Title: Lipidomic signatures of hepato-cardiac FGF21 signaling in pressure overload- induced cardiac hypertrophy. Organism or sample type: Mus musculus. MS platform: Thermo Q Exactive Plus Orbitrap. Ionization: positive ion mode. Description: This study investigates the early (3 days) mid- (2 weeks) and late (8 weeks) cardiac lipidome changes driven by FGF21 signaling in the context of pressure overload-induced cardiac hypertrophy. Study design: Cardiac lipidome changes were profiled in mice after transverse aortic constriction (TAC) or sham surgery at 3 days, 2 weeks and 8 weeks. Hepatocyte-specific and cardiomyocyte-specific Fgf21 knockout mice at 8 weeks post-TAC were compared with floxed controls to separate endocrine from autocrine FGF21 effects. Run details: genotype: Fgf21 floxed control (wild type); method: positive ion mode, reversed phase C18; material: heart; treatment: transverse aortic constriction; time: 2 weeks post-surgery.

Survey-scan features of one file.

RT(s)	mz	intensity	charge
1029	994.916	2.4e5	1
1029	904.870	7.3e4	-
1030	968.898	2.2e5	1
1031	860.844	2.7e5	1
1031	886.859	1.6e5	1
1031	834.828	3.1e5	1
1032	1026.943	1.9e5	-
1032	979.868	9.4e4	-
1033	974.912	1.3e6	1
1033	918.886	7.7e5	1
1033	970.917	3.3e5	1
1033	988.963	2.0e5	1
1033	1002.979	1.9e5	1
1033	645.618	1.6e5	-
1033	923.841	1.1e5	-
1034	1000.928	8.3e5	1
1034	948.896	7.0e5	1
1034	944.901	5.9e5	1
1034	619.603	3.8e5	-
1034	934.917	3.4e5	-
1034	960.933	3.0e5	1
1034	922.881	2.4e5	1
1034	986.949	2.3e5	1
1034	1028.995	1.3e5	-
1034	1015.982	1.1e5	-
1035	892.870	7.4e5	1
1035	593.587	3.3e5	-
1037	1056.991	7.6e5	1
1037	1099.037	4.4e5	1
1037	1085.021	4.3e5	1
1037	1019.898	1.5e5	-
1037	1083.007	1.4e5	-
1038	1030.975	1.0e6	1
1038	1073.021	6.3e5	1
1038	1059.004	6.2e5	1
1038	1040.959	4.4e5	1
1038	993.883	2.2e5	1
1040	962.912	1.4e6	1
1040	1004.959	5.4e5	1
1040	1047.006	3.2e5	1
